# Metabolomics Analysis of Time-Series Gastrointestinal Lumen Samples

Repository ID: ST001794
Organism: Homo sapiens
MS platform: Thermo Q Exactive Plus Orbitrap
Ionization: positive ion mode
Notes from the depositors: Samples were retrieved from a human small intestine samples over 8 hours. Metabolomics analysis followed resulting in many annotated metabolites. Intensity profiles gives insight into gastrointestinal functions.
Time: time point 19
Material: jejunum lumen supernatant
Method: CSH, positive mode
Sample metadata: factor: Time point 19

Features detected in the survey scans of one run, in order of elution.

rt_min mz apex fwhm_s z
3.37 211.1944 8.4e4 6 -
3.37 628.1978 3.4e5 2 1
3.37 228.2336 8.5e4 15 -
3.37 186.1862 8.4e4 5 -
3.37 260.1523 8.2e4 9 -
3.38 346.8823 1.5e5 10 -
3.38 436.4006 1.0e5 2 -
3.39 214.0679 1.4e5 10 -
3.39 196.2199 1.0e5 6 -
3.39 315.2115 1.0e5 4 -
3.39 198.9576 9.5e4 6 -
3.39 602.8618 9.0e4 3 -
3.40 608.8794 1.1e5 8 -
3.40 218.0852 1.1e5 2 -
3.40 199.1814 9.2e4 6 -
3.40 498.9032 8.7e4 9 -
3.40 304.2623 8.6e4 7 -
3.42 214.0359 4.7e5 2 -
3.42 725.5234 1.6e5 2 -
3.42 217.1057 1.6e5 10 -
3.42 392.3753 8.3e4 2 -
3.42 200.9529 8.2e4 5 -
3.43 160.0150 8.9e4 4 -
3.44 703.5104 1.4e5 2 2
3.44 534.8747 1.4e5 11 -
3.44 173.0792 1.1e5 4 -
3.44 138.0919 8.9e4 3 -
3.44 350.3069 1.3e5 2 -
3.44 524.8456 1.0e5 6 -
3.44 360.3250 1.0e5 3 -
3.44 410.8577 1.0e5 4 -
3.44 258.1509 9.6e4 9 -
3.44 215.0357 8.4e4 14 -
3.44 746.6806 8.2e4 2 -
3.45 702.6250 1.5e5 2 -
3.45 681.4974 1.4e5 2 2
3.45 297.2915 1.0e5 6 -
3.45 291.2442 9.6e4 7 -
3.46 214.1507 4.3e5 4 -
3.47 659.4851 2.3e5 2 -
3.47 459.4171 1.8e5 2 -
3.47 256.2282 1.2e5 2 -
3.47 478.8453 9.0e4 3 -
3.47 409.3306 2.5e5 2 -
3.47 637.4709 2.4e5 2 -
3.47 225.2102 1.7e5 9 -
3.47 196.1599 1.5e5 13 -
3.47 239.2255 9.9e4 9 -
3.47 422.8836 9.7e4 4 -
3.47 196.2220 8.2e4 3 -
3.48 431.2399 1.6e5 7 -
3.48 627.3544 8.4e4 4 -
3.49 220.9352 2.8e5 13 -
3.49 196.1196 1.1e5 15 -
3.50 196.1807 1.9e5 18 -
3.50 593.9465 1.7e5 2 -
3.50 593.4444 1.4e5 2 -
3.50 261.1497 2.8e5 2 -
3.50 454.2944 2.8e5 4 -
3.50 191.0711 2.4e5 2 -
3.50 209.0815 2.0e5 2 -
3.50 549.2435 2.0e5 3 -
3.50 123.0992 1.5e5 3 -
3.50 200.8832 1.2e5 3 -
3.50 685.2186 9.5e4 2 -
3.50 123.1018 9.1e4 4 -
3.51 449.3391 5.3e5 6 -
3.51 819.5204 3.5e5 3 1
3.51 458.3496 2.2e5 2 -
3.51 471.2268 1.1e5 3 -
3.51 201.1343 8.2e4 2 -
3.52 151.0971 2.2e5 219 -
3.52 159.0272 1.2e5 20 -
3.52 216.0800 9.3e4 2 -
3.52 199.1827 9.1e4 10 -
3.53 388.3437 3.9e5 3 1
3.53 783.5776 3.4e5 3 -
3.53 488.8744 1.9e5 15 -
3.53 214.1129 1.6e5 11 -
3.53 626.3510 1.5e5 3 -
3.53 304.1801 1.4e5 1 -
3.53 450.3428 1.3e5 6 -
3.54 458.4220 2.8e5 3 -
3.54 394.3033 2.2e5 2 -
3.54 414.8699 1.4e5 6 -
3.55 602.8625 8.6e4 3 -
3.56 246.2440 8.9e4 2 -
3.56 166.0981 8.8e4 4 -
3.56 405.3855 2.6e5 2 -
3.56 447.4324 2.2e5 3 -
3.56 461.4482 2.0e5 2 -
3.56 527.4047 1.2e5 2 -
3.57 658.4443 2.0e5 2 -
3.57 359.3280 1.1e5 2 -
3.57 164.9308 9.3e4 5 -
3.57 415.2128 8.7e4 2 -
3.58 395.3148 3.7e5 2 -
3.58 215.1058 1.2e5 4 -
3.59 278.8944 1.9e5 15 -
3.59 478.1795 1.9e5 2 -
3.60 196.2197 9.8e4 3 -
3.60 472.9038 2.5e5 12 -
3.60 130.1617 1.1e5 8 -
3.60 460.2713 9.8e4 4 -
3.60 214.1199 9.3e4 8 -
3.61 540.8918 1.7e5 13 -
3.61 214.0659 1.6e5 6 -
3.61 159.0272 1.3e5 6 -
3.62 214.1096 3.1e5 17 -
3.63 198.9576 9.7e4 8 -
3.63 144.1389 8.5e4 4 -
3.63 218.1524 1.1e5 2 -
3.64 214.1062 4.2e5 18 -
3.65 449.3244 2.4e5 3 -
3.65 398.8993 1.3e5 23 -
3.65 213.2329 9.3e4 8 -
3.65 158.0637 8.2e4 11 -
3.66 252.0468 1.4e5 6 -
3.66 454.2949 1.2e5 3 -
3.67 462.8751 9.2e4 5 -
3.67 200.9530 8.4e4 3 -
3.68 381.2995 1.2e5 12 -
3.68 524.8458 1.1e5 8 -
3.69 407.3511 2.6e5 2 1
3.69 214.0714 2.4e5 17 -
3.69 430.4271 2.3e5 2 -
3.69 239.2257 1.2e5 6 -
3.69 598.8506 1.1e5 2 -
3.69 466.8870 1.6e5 13 -
3.69 214.1130 1.6e5 5 -
3.69 456.8581 1.1e5 5 -
3.70 217.1057 1.8e5 9 -
3.70 424.8985 1.8e5 13 -
3.70 125.9867 1.2e5 2 -
3.70 196.2219 9.7e4 8 -
3.70 530.8630 8.8e4 4 -
3.70 211.1944 8.4e4 10 -
3.70 546.8333 8.3e4 4 -
3.70 234.1161 8.2e4 5 -
3.71 312.3274 1.9e5 3 -
3.71 243.9426 9.5e4 6 -
3.73 220.0518 1.3e5 16 -
3.73 472.4381 8.6e4 5 -
3.73 164.9213 8.1e4 10 -
3.73 214.9576 1.3e5 7 -
3.73 415.2132 8.4e4 5 -
3.74 448.4009 1.5e5 2 -
3.74 198.1968 1.3e5 13 -
3.74 210.0591 1.2e5 7 -
3.74 451.3628 1.1e5 4 -
3.74 140.9980 1.0e5 20 -
3.74 423.3313 9.8e4 2 -
3.74 246.2440 8.5e4 5 -
3.74 357.3125 8.4e4 3 -
3.75 459.3041 4.0e5 3 1
3.75 158.9647 2.8e5 49 -
3.75 534.3725 2.3e5 2 -
3.75 576.4203 2.2e5 2 -
3.75 590.4353 2.1e5 2 -
3.75 489.3144 2.1e5 2 -
3.75 341.3175 2.0e5 4 -
3.75 198.1788 1.5e5 4 -
3.75 481.2859 1.3e5 2 -
3.75 124.0874 1.2e5 2 -
3.75 158.0353 1.2e5 25 -
3.75 236.1685 3.6e5 2 -
3.75 142.0044 3.2e5 18 -
3.75 382.3805 2.9e5 3 -
3.75 425.4481 2.1e5 3 -
3.75 196.1807 1.8e5 6 -
3.75 391.3158 1.3e5 3 -
3.75 321.3166 9.4e4 2 -
3.76 697.6608 4.7e5 2 1
3.76 439.4638 1.7e5 3 1
3.76 214.0677 1.4e5 5 -
3.76 142.1596 1.3e5 6 -
3.76 297.2913 1.2e5 4 -
3.76 394.2947 1.0e5 6 -
3.76 466.3815 1.0e5 5 -
3.76 233.1229 9.4e4 4 -
3.76 481.2553 9.0e4 4 -
3.77 214.1061 4.4e5 4 -
3.77 702.2163 2.5e5 3 1
3.77 376.2993 2.5e5 4 1
3.77 218.0852 1.2e5 3 -
3.77 458.4223 9.6e4 5 -
3.79 750.6035 2.4e5 5 1
3.79 130.1618 1.2e5 7 -
3.79 264.9295 9.2e4 2 -
3.79 319.3372 9.1e4 3 -
3.79 434.0186 8.9e4 8 -
3.79 419.3515 3.0e5 3 1
3.80 442.4270 2.1e5 3 1
3.80 198.1352 8.5e4 3 -
3.80 172.1339 8.3e4 6 -
3.81 451.3416 1.2e5 2 -
3.81 183.1946 1.0e5 7 -
3.82 225.1969 1.4e5 25 -
3.82 128.9540 1.2e5 2 -
3.82 302.1416 1.1e5 4 -
